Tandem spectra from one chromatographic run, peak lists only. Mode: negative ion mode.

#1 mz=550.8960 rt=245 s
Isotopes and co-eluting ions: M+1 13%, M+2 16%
{59.014, 16}; {156.989, 100}; {158.988, 19}

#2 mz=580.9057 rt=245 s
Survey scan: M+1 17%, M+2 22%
{59.017, 2}; {89.023, 36}; {156.989, 100}; {157.996, 2}; {158.985, 29}; {187.000, 45}; {188.002, 3}; {188.996, 10}
{254.962, 3}

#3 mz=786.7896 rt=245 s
{156.989, 100}; {158.988, 11}; {254.969, 49}; {256.970, 10}; {352.939, 35}; {354.943, 45}; {392.880, 48}; {394.871, 39}
{450.921, 6}; {452.922, 8}; {490.846, 42}; {492.850, 54}; {588.831, 9}; {590.824, 16}

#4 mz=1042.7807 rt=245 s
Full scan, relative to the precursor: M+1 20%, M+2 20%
{156.989, 29}; {352.939, 84}; {354.940, 39}; {450.921, 47}; {452.922, 100}; {490.856, 37}; {548.892, 34}; {550.886, 88}
{552.896, 94}; {588.835, 62}; {648.866, 81}; {650.865, 62}; {746.853, 32}; {748.828, 26}

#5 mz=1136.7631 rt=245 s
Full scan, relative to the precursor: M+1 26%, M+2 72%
{156.993, 12}; {254.962, 2}; {352.947, 27}; {450.921, 43}; {452.910, 3}; {452.931, 3}; {548.902, 66}; {549.904, 4}
{646.867, 100}; {647.875, 3}; {744.850, 60}; {842.824, 45}; {940.823, 10}; {1038.796, 5}

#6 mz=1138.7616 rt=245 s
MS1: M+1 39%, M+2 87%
{156.986, 9}; {352.947, 34}; {450.921, 74}; {452.910, 55}; {548.902, 100}; {550.892, 79}; {646.867, 96}; {648.880, 97}
{744.858, 57}; {746.842, 92}; {842.807, 21}; {842.828, 22}; {844.824, 60}; {942.798, 14}

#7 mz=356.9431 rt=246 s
{59.014, 100}; {61.020, 4}; {156.993, 33}; {158.988, 4}

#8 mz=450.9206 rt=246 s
{59.014, 71}; {156.989, 100}

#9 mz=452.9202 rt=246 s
{59.014, 67}; {156.989, 100}; {158.990, 19}

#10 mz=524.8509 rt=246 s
{59.013, 19}; {132.946, 73}; {156.991, 100}; {157.993, 2}; {158.990, 25}; {185.056, 2}; {230.929, 3}; {231.046, 2}
{328.890, 2}

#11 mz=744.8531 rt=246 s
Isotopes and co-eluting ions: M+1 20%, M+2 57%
{59.015, 4}; {156.989, 100}; {158.988, 2}; {254.967, 29}; {352.941, 88}; {450.918, 13}

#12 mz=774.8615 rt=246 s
{89.025, 6}; {156.991, 96}; {158.997, 7}; {186.998, 100}; {254.967, 28}; {256.963, 11}; {284.976, 28}; {352.939, 76}
{354.937, 29}; {382.956, 59}; {392.877, 5}; {450.924, 15}; {452.916, 9}; {480.920, 16}

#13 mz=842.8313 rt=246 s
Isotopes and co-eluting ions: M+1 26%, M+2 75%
{59.015, 2}; {156.989, 47}; {187.000, 2}; {254.965, 19}; {352.944, 100}; {450.918, 57}; {451.918, 2}; {548.896, 10}

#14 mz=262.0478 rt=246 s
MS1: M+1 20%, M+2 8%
{59.014, 4}; {72.011, 38}; {91.055, 3}; {103.057, 62}; {147.045, 100}; {164.073, 72}

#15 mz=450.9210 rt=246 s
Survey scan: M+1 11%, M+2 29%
{59.014, 73}; {156.989, 100}

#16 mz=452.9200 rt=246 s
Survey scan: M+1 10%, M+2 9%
{59.014, 70}; {156.989, 100}; {158.989, 27}

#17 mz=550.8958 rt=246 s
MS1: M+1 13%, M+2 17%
{59.013, 17}; {156.989, 100}; {158.990, 19}

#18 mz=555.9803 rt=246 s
{59.013, 14}; {156.993, 72}; {158.989, 12}; {164.073, 100}; {165.075, 3}; {262.050, 44}

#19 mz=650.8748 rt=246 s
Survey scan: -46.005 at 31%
{59.014, 13}; {156.989, 100}; {157.996, 4}; {158.989, 51}; {254.965, 13}; {256.963, 13}; {258.965, 2}; {294.900, 3}
{296.899, 2}; {352.939, 4}; {354.945, 7}; {356.936, 4}; {392.883, 4}; {394.877, 5}

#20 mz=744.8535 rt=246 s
{59.015, 2}; {156.989, 94}; {254.967, 29}; {352.944, 100}; {450.918, 16}

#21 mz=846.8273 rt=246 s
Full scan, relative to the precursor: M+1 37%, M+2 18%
{156.989, 100}; {158.990, 10}; {254.965, 46}; {256.961, 10}; {352.939, 99}; {353.943, 5}; {354.943, 37}; {356.939, 14}
{450.930, 21}; {452.926, 28}; {454.913, 13}; {492.850, 5}; {550.900, 5}; {590.828, 8}

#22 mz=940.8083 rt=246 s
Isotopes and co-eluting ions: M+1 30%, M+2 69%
{156.991, 23}; {254.965, 17}; {352.939, 100}; {354.938, 3}; {450.918, 98}; {451.915, 3}; {548.903, 52}; {646.867, 17}

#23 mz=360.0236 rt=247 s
{59.011, 3}; {72.008, 4}; {103.054, 2}; {147.045, 23}; {164.069, 100}

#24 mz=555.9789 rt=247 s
{59.011, 7}; {147.046, 3}; {156.991, 19}; {164.069, 100}; {165.073, 3}; {262.050, 52}

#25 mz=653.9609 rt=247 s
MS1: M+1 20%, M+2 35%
{59.014, 3}; {156.991, 51}; {157.993, 2}; {158.989, 2}; {164.071, 72}; {254.967, 3}; {262.045, 100}; {263.058, 3}
{360.020, 10}

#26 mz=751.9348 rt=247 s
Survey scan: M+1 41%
{59.014, 3}; {156.993, 53}; {164.071, 19}; {254.967, 12}; {262.047, 100}; {263.051, 4}; {294.898, 3}; {352.942, 7}
{360.022, 22}; {392.883, 13}; {458.003, 29}; {490.853, 3}

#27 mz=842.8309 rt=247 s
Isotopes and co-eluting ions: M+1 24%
{59.015, 2}; {156.989, 44}; {254.969, 21}; {262.052, 3}; {352.942, 100}; {450.921, 63}; {548.893, 9}

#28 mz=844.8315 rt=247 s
{156.993, 67}; {158.990, 7}; {254.965, 22}; {256.966, 8}; {352.939, 100}; {353.948, 4}; {354.940, 48}; {450.918, 52}
{451.933, 2}; {452.920, 40}; {490.850, 5}; {548.893, 8}; {550.886, 10}; {588.821, 4}

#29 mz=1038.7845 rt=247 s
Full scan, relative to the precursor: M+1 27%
{156.991, 12}; {254.965, 6}; {352.942, 67}; {392.880, 3}; {450.921, 100}; {451.936, 3}; {490.868, 7}; {548.906, 76}
{549.897, 6}; {588.828, 6}; {646.867, 93}; {647.886, 3}; {744.854, 37}; {842.820, 5}

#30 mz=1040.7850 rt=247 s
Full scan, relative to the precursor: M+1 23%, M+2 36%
{156.991, 21}; {254.974, 8}; {352.942, 65}; {354.938, 31}; {450.921, 79}; {451.918, 7}; {452.920, 63}; {548.886, 100}
{550.890, 52}; {646.867, 58}; {648.867, 67}; {744.839, 12}; {746.846, 35}; {844.828, 7}

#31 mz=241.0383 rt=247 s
{44.995, 36}; {59.016, 72}; {72.012, 36}; {74.022, 18}; {116.048, 72}; {129.062, 36}; {130.065, 100}; {142.071, 36}
{143.105, 36}

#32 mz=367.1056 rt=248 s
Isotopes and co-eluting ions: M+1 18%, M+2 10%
{72.010, 2}; {103.058, 5}; {147.045, 40}; {164.071, 100}

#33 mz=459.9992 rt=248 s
{59.016, 5}; {147.050, 4}; {164.071, 100}; {165.073, 4}; {262.054, 4}

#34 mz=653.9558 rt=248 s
{59.017, 4}; {156.989, 40}; {164.071, 48}; {254.969, 2}; {262.050, 100}; {263.054, 3}; {360.030, 3}

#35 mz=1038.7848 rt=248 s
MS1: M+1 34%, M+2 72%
{156.991, 25}; {164.075, 7}; {254.972, 13}; {262.045, 46}; {352.939, 61}; {360.022, 10}; {450.918, 79}; {458.003, 4}
{548.890, 94}; {549.901, 4}; {646.871, 100}; {647.876, 5}; {744.851, 37}; {842.829, 7}

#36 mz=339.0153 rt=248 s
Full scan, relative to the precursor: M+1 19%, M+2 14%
{59.015, 4}; {116.054, 3}; {129.057, 6}; {130.066, 27}; {157.077, 3}; {159.093, 2}; {203.086, 5}; {241.037, 100}

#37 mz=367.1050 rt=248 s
{59.014, 3}; {72.010, 13}; {103.058, 5}; {129.057, 3}; {130.063, 12}; {147.045, 46}; {164.071, 100}; {165.073, 3}
{241.039, 44}

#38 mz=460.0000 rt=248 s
{59.016, 6}; {147.046, 3}; {156.993, 2}; {164.071, 100}; {165.079, 6}; {166.077, 3}; {241.041, 6}; {262.050, 4}

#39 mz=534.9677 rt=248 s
{59.018, 5}; {141.015, 10}; {142.977, 12}; {156.991, 10}; {164.073, 60}; {165.071, 5}; {241.037, 100}; {242.041, 3}
{262.047, 3}; {339.017, 12}

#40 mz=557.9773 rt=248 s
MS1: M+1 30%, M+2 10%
{59.015, 5}; {156.989, 13}; {158.994, 4}; {164.071, 100}; {165.077, 3}; {166.079, 4}; {241.037, 4}; {262.050, 38}
{264.044, 14}

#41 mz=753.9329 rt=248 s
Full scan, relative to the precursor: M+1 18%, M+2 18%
{156.989, 53}; {158.989, 12}; {164.067, 57}; {165.075, 4}; {254.974, 9}; {256.959, 4}; {262.045, 100}; {263.054, 6}
{264.044, 25}; {352.947, 6}; {360.022, 18}; {362.022, 10}; {458.000, 16}; {460.008, 17}

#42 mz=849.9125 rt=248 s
{156.991, 38}; {158.987, 3}; {164.073, 10}; {254.960, 15}; {262.052, 97}; {263.042, 3}; {264.044, 3}; {352.939, 52}
{354.940, 3}; {360.020, 25}; {450.921, 14}; {458.000, 100}; {459.002, 5}; {555.974, 25}

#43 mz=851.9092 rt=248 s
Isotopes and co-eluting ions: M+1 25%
{156.988, 57}; {262.050, 100}; {264.053, 13}; {352.942, 25}; {354.938, 27}; {360.022, 29}; {362.020, 13}; {452.917, 11}
{458.009, 66}; {459.014, 9}; {459.999, 49}; {555.970, 20}; {557.977, 25}; {595.918, 15}

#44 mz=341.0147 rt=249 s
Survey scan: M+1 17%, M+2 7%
{44.999, 5}; {59.010, 5}; {59.019, 11}; {72.014, 5}; {129.057, 22}; {129.082, 11}; {130.068, 56}; {132.074, 5}
{157.077, 11}; {157.086, 5}; {241.043, 100}; {242.048, 11}; {242.271, 5}; {243.043, 91}

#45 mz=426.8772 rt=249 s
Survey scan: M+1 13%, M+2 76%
{59.014, 19}; {132.946, 100}; {156.987, 11}; {241.034, 3}; {243.034, 3}

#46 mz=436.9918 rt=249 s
{59.014, 4}; {130.066, 2}; {132.946, 7}; {141.016, 5}; {142.980, 2}; {156.996, 3}; {241.036, 100}; {242.039, 2}

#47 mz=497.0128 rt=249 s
{59.013, 2}; {156.989, 7}; {203.084, 36}; {241.039, 100}; {242.032, 4}; {242.048, 4}; {243.039, 3}; {301.063, 6}
{339.014, 8}

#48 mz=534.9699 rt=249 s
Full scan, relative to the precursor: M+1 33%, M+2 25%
{59.014, 3}; {141.018, 4}; {142.977, 6}; {156.994, 13}; {158.987, 2}; {203.082, 12}; {241.039, 100}; {242.041, 3}
{301.063, 2}; {339.019, 13}

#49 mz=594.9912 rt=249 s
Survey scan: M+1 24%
{59.011, 2}; {156.989, 12}; {203.084, 20}; {241.036, 100}; {242.037, 3}; {301.061, 21}; {339.017, 84}; {340.021, 2}

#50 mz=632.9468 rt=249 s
{59.011, 3}; {141.021, 12}; {142.977, 4}; {156.991, 8}; {203.082, 7}; {238.990, 3}; {241.010, 4}; {241.041, 100}
{242.037, 3}; {254.962, 3}; {254.974, 3}; {301.063, 8}; {339.017, 95}; {340.019, 4}

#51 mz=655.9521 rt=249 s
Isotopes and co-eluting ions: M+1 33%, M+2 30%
{59.015, 4}; {156.989, 58}; {157.991, 2}; {158.987, 11}; {164.073, 72}; {165.080, 3}; {241.034, 8}; {256.965, 2}
{262.052, 100}; {263.049, 5}; {264.048, 37}; {339.009, 9}; {360.014, 5}; {360.043, 3}

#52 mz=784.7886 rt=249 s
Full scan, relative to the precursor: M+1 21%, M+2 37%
{156.989, 7}; {164.069, 6}; {262.049, 18}; {264.043, 4}; {294.903, 11}; {392.880, 69}; {393.886, 3}; {490.856, 100}
{588.828, 32}

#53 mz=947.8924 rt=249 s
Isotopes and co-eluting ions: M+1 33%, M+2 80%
{156.987, 27}; {254.971, 10}; {262.047, 42}; {352.947, 65}; {360.022, 20}; {392.874, 12}; {450.915, 34}; {458.008, 97}
{490.843, 10}; {548.886, 12}; {555.980, 100}; {556.984, 10}; {653.930, 10}; {653.952, 49}

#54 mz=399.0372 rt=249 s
{59.015, 3}; {116.049, 5}; {159.095, 3}; {203.080, 65}; {241.039, 100}

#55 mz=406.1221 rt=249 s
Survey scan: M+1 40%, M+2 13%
{72.011, 4}; {74.017, 2}; {116.054, 4}; {129.052, 2}; {130.064, 4}; {142.066, 4}; {147.050, 7}; {159.095, 9}
{164.074, 53}; {186.046, 2}; {203.082, 100}; {204.076, 2}; {241.036, 92}

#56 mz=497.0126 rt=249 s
{59.015, 7}; {156.987, 2}; {164.069, 3}; {203.086, 28}; {241.036, 100}; {301.061, 2}; {339.014, 8}

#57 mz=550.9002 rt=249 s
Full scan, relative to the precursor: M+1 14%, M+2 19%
{59.014, 18}; {156.991, 100}; {158.990, 20}; {241.036, 2}

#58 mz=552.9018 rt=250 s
{59.014, 21}; {156.991, 100}; {158.988, 41}

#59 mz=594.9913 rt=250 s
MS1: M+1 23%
{59.011, 2}; {156.991, 24}; {158.990, 10}; {203.080, 12}; {241.039, 100}; {301.054, 26}; {339.009, 80}

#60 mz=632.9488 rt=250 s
{141.016, 16}; {142.970, 4}; {156.991, 15}; {203.078, 4}; {238.981, 2}; {240.282, 2}; {240.945, 2}; {241.039, 77}
{242.043, 4}; {301.056, 6}; {338.916, 2}; {339.014, 100}; {340.011, 5}; {436.997, 4}

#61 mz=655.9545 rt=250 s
{59.015, 8}; {156.993, 57}; {157.989, 2}; {158.988, 10}; {164.069, 67}; {165.075, 5}; {241.041, 5}; {254.971, 5}
{262.043, 100}; {263.049, 10}; {264.048, 45}; {339.009, 11}; {360.035, 5}; {362.019, 4}

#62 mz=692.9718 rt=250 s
{156.987, 14}; {164.073, 4}; {203.082, 2}; {241.036, 21}; {262.047, 14}; {264.048, 3}; {301.054, 12}; {339.014, 100}
{339.998, 2}; {399.028, 2}; {436.986, 26}

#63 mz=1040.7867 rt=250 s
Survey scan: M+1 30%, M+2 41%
{156.993, 22}; {339.009, 15}; {352.941, 58}; {354.956, 11}; {436.991, 7}; {450.918, 100}; {452.922, 54}; {548.889, 62}
{550.896, 75}; {646.867, 46}; {648.873, 64}; {744.858, 15}; {746.834, 29}; {844.815, 7}

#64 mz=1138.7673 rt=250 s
{156.987, 13}; {352.947, 38}; {354.943, 11}; {450.924, 73}; {452.910, 31}; {548.892, 64}; {550.899, 67}; {646.870, 79}
{648.873, 100}; {744.850, 44}; {746.853, 82}; {842.840, 16}; {844.824, 56}; {942.802, 17}

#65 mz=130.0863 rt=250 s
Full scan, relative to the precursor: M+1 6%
{59.016, 100}

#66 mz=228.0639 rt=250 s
{59.011, 3}; {72.008, 2}; {103.054, 2}; {130.085, 100}

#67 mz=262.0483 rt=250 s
{59.012, 2}; {72.008, 24}; {91.055, 4}; {103.054, 44}; {130.085, 2}; {147.041, 100}; {164.067, 65}

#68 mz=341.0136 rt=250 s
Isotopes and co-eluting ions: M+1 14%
{44.996, 6}; {59.017, 20}; {83.015, 6}; {89.021, 6}; {100.042, 12}; {101.021, 6}; {119.033, 12}; {129.053, 12}
{130.066, 41}; {132.070, 6}; {157.079, 6}; {241.034, 65}; {242.041, 6}; {243.034, 100}

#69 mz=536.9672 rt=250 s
{59.014, 2}; {129.058, 2}; {130.063, 5}; {141.006, 2}; {142.973, 5}; {144.969, 2}; {156.989, 11}; {158.981, 5}
{241.034, 100}; {241.077, 2}; {242.041, 7}; {243.034, 30}; {339.003, 7}; {341.016, 7}

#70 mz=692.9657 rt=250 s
{156.989, 10}; {203.080, 3}; {241.038, 32}; {301.058, 25}; {339.014, 100}; {340.013, 5}; {436.988, 26}; {437.993, 2}

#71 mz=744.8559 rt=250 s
{59.014, 3}; {156.989, 95}; {254.967, 25}; {352.943, 100}; {450.920, 14}

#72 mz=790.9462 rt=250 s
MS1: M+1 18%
{156.989, 100}; {241.034, 5}; {254.964, 34}; {301.053, 4}; {339.008, 72}; {351.833, 3}; {352.943, 78}; {399.033, 4}
{436.985, 41}; {437.999, 3}; {450.917, 14}; {497.004, 3}; {497.925, 3}; {534.967, 14}

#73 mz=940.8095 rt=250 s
{156.987, 26}; {254.964, 11}; {339.011, 3}; {352.941, 90}; {353.942, 3}; {436.994, 2}; {450.917, 100}; {451.929, 3}
{548.895, 62}; {646.862, 21}

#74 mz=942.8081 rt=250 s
{156.987, 36}; {158.986, 4}; {254.962, 24}; {256.967, 3}; {352.941, 74}; {353.939, 6}; {354.945, 29}; {450.914, 100}
{451.914, 6}; {452.916, 56}; {548.895, 56}; {550.895, 40}; {646.880, 16}; {648.865, 20}

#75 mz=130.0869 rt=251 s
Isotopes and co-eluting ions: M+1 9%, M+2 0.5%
{59.014, 100}; {130.085, 100}

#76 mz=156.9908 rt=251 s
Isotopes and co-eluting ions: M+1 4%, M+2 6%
{59.016, 100}

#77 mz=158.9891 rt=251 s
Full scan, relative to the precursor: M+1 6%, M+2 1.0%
{59.014, 100}; {61.017, 4}

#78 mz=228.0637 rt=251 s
{59.012, 5}; {130.087, 100}

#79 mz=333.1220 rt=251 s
{72.009, 7}; {103.051, 3}; {130.085, 100}; {134.944, 3}; {147.044, 17}; {164.069, 47}

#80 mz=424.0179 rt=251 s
{59.012, 8}; {130.087, 100}; {156.992, 3}; {228.061, 5}

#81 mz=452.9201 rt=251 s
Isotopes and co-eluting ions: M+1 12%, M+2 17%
{59.014, 100}; {130.087, 7}; {156.991, 100}; {157.992, 3}; {158.988, 28}

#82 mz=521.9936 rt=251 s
{59.011, 16}; {130.087, 100}; {156.991, 61}; {157.992, 3}; {158.990, 14}; {228.065, 76}; {229.066, 2}

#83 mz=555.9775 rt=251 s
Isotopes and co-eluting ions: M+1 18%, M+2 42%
{59.012, 8}; {130.087, 8}; {156.989, 22}; {164.069, 100}; {165.071, 2}; {228.069, 9}; {262.049, 44}

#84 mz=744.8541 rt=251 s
{59.012, 3}; {156.989, 100}; {164.071, 4}; {254.967, 25}; {262.044, 3}; {352.941, 84}; {450.917, 13}

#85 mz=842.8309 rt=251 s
{156.989, 49}; {254.967, 21}; {352.943, 100}; {450.920, 43}; {548.891, 8}

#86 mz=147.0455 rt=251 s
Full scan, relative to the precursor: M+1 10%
{77.039, 100}

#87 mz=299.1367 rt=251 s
{130.085, 100}

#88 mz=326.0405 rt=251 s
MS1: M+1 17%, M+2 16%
{59.013, 7}; {130.085, 100}

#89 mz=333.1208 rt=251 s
{72.011, 5}; {103.056, 6}; {130.090, 100}; {147.048, 41}; {164.073, 63}

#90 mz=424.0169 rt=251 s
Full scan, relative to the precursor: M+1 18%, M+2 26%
{59.016, 7}; {130.087, 100}; {156.993, 2}; {228.062, 4}

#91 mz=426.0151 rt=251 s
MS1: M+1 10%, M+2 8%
{59.015, 6}; {130.087, 100}; {131.089, 5}; {132.951, 4}; {156.993, 2}; {228.059, 5}; {230.063, 2}

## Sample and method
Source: Homo sapiens
Mass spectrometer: ABI Sciex 6600 TripleTOF
Strain: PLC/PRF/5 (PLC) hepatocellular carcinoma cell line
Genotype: circLARP2 knockout
Material: Cultured cells
Run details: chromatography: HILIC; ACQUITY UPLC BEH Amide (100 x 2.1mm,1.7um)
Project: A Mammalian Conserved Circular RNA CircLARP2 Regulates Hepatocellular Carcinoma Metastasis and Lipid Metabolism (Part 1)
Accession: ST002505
